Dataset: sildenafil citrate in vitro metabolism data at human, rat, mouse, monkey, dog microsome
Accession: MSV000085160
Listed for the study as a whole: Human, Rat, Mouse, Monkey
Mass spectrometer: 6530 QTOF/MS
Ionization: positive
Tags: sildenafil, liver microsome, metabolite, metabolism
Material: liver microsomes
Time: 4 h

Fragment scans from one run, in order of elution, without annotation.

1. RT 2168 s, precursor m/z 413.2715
ms2 = [(139.0080, 100), (109.1026, 97), (167.0015, 86), (111.1175, 81), (173.0803, 79), (111.0285, 76), (223.1083, 74), (181.0699, 68), (279.2239, 55), (119.0835, 53)]

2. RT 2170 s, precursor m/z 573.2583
ms2 = [(573.2569, 100), (343.1390, 34), (501.2341, 11), (502.2401, 5), (325.1324, 4), (344.1455, 4), (253.1080, 4), (271.1161, 4), (109.1007, 2), (485.2112, 2)]

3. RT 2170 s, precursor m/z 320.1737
ms2 = [(125.0593, 100), (100.0487, 71), (185.1283, 59), (120.9785, 53), (136.0299, 51), (109.0992, 43), (143.0854, 38), (111.0242, 38), (188.1437, 37), (137.0057, 36)]

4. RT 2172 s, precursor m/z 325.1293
ms2 = [(109.1093, 100), (105.0712, 82), (151.1048, 74), (121.1030, 59), (131.0480, 56), (151.0046, 53), (101.0611, 48), (108.0844, 47), (131.0792, 41), (123.0449, 40)]

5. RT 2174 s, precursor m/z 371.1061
ms2 = [(250.9707, 100), (267.0048, 34), (251.9695, 25), (248.9892, 23), (133.0171, 14), (267.9976, 13), (281.0577, 12), (265.0273, 12), (222.9382, 10), (207.0249, 10)]

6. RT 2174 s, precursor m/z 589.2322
ms2 = [(309.2805, 100), (325.1348, 18), (109.1033, 16), (307.2672, 14), (271.2116, 12), (107.0854, 12), (269.1858, 11), (123.1148, 10), (120.0624, 9), (167.1000, 9)]

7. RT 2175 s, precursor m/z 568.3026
ms2 = [(100.0483, 100), (101.0496, 13)]

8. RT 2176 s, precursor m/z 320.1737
ms2 = [(100.0500, 100), (285.0870, 77), (108.0893, 45), (145.1006, 40), (100.0800, 30), (113.0583, 29), (166.0138, 28), (211.9938, 27), (147.0614, 27), (125.0619, 26)]

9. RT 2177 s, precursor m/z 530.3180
ms2 = [(221.1339, 100), (179.0858, 25), (222.1370, 22), (223.1174, 15), (247.1495, 11), (205.1028, 3)]

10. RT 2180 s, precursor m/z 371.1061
ms2 = [(250.9697, 100), (267.0014, 26), (265.0237, 24), (133.0108, 21), (248.9898, 17), (251.9711, 17), (252.9664, 14), (249.9889, 11), (134.0141, 9), (266.0179, 8)]

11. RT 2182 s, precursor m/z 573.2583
ms2 = [(573.2564, 100), (343.1403, 32), (501.2338, 15), (271.1173, 5), (344.1454, 5), (502.2338, 4), (485.1968, 3), (325.1269, 3), (109.1024, 2), (486.2155, 2)]

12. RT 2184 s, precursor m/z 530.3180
ms2 = [(221.1343, 100), (222.1374, 23), (179.0870, 18), (223.1154, 17), (247.1504, 11), (109.1018, 5), (195.1188, 5), (180.0877, 4), (123.1151, 4), (105.0705, 4)]
